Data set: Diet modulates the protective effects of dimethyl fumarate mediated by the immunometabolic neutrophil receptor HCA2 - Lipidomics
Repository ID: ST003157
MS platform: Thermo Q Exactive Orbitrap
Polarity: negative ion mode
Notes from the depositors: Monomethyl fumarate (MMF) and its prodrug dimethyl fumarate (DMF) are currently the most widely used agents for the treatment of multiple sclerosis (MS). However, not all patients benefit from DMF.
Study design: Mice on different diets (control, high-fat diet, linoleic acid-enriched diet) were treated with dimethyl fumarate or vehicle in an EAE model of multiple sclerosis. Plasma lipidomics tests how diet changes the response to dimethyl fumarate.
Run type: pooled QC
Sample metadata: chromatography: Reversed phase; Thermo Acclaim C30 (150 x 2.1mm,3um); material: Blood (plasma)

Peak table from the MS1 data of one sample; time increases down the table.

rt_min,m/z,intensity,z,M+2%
17.96,730.556,8.1e4,-,-
17.96,731.558,7.7e4,1,-
17.96,924.711,7.0e4,1,-
17.96,728.558,7.0e4,1,-
17.96,771.664,5.2e4,1,-
17.96,392.391,5.1e4,-,-
17.99,1004.772,1.2e5,1,-
17.99,1072.759,3.6e4,-,-
18.01,710.668,5.6e4,-,-
18.04,884.724,1.1e5,1,-
18.04,838.718,3.5e4,1,-
18.07,887.728,8.3e4,1,-
18.07,1030.787,3.7e4,1,-
18.10,890.691,7.4e4,1,19
18.10,812.659,4.6e4,1,-
18.10,859.669,4.3e4,-,-
18.15,916.708,1.3e5,1,15
18.15,980.776,5.9e4,1,28
18.25,1012.780,3.3e5,1,-
18.25,1080.766,7.6e4,1,-
18.25,1148.753,3.9e4,1,-
18.25,1216.740,3.5e4,1,-
18.30,686.626,4.3e5,1,32
18.30,713.645,3.3e5,1,13
18.30,1038.794,8.6e4,1,-
18.30,764.643,4.6e4,1,-
18.33,868.745,1.1e5,1,-
18.33,812.555,4.6e4,1,99
18.33,666.644,4.1e4,1,-
18.36,862.615,4.2e4,1,-
18.39,740.682,9.6e4,1,15
18.39,694.676,9.5e4,1,-
18.42,730.653,4.0e4,1,44
18.45,1151.821,7.8e4,1,30
18.47,708.656,6.1e5,1,13
18.47,988.780,6.0e5,1,30
18.47,662.650,3.8e5,1,11
18.47,698.627,2.6e5,1,35
18.47,725.646,1.9e5,1,-
18.47,1056.767,1.3e5,1,34
18.47,1011.816,7.8e4,1,-
18.47,1124.755,7.7e4,1,-
18.47,938.762,6.6e4,1,-
18.51,1014.794,1.8e5,1,-
18.51,1192.742,6.9e4,1,36
18.51,1260.728,5.1e4,1,39
18.51,965.783,5.0e4,-,-
18.51,1328.715,4.2e4,1,36
18.51,1082.778,3.9e4,1,-
18.53,977.904,6.2e4,1,-
18.53,994.894,3.6e4,-,-
18.59,1010.842,1.6e5,-,-
18.63,964.779,7.8e4,-,-
18.63,704.820,5.9e4,-,-
18.63,1068.803,5.4e4,-,-
18.63,582.884,4.6e4,-,-
18.63,1122.774,4.3e4,-,-
18.63,758.872,3.8e4,-,-
18.63,840.796,3.8e4,-,-
18.63,755.882,3.7e4,-,-
18.63,740.850,3.5e4,-,-
18.68,991.797,6.7e4,1,-
18.68,394.893,4.2e4,-,-
18.73,734.831,3.6e4,-,-
18.73,512.803,3.6e4,-,-
18.75,814.675,3.6e4,1,-
18.80,648.369,9.6e4,-,-
18.80,498.787,3.6e4,-,-
18.83,680.662,9.6e4,-,-
18.83,710.672,6.8e4,1,-
18.86,505.503,1.0e5,1,-
18.93,738.704,4.4e4,1,-
18.96,722.672,1.2e5,1,15
18.96,676.666,6.7e4,1,-
18.96,712.644,4.1e4,1,35
19.03,1040.811,1.1e5,1,-
19.03,1084.801,4.9e4,-,-
19.09,887.704,5.3e4,1,-
19.13,1012.731,4.6e4,1,-
19.21,1042.826,6.8e4,1,-
19.21,846.761,4.2e4,1,-
19.26,1016.812,1.8e5,1,-
19.26,966.793,6.5e4,1,-
19.29,768.713,5.2e4,1,-
19.29,1085.801,4.1e4,-,-
19.29,722.707,3.8e4,-,-
19.29,724.687,3.6e4,-,-
19.32,822.761,3.4e4,1,-
19.37,999.724,1.5e5,1,25
19.37,1013.825,6.0e4,1,-
19.37,992.813,5.0e4,1,34
19.42,988.729,5.8e4,1,-
19.42,852.821,5.1e4,-,-
19.47,932.827,8.0e4,1,38
19.47,834.853,6.6e4,1,-
19.47,784.833,6.2e4,-,-
19.47,1019.829,5.0e4,-,-
19.47,830.842,4.3e4,-,-
19.47,945.830,4.2e4,-,-
19.47,920.807,3.8e4,-,-
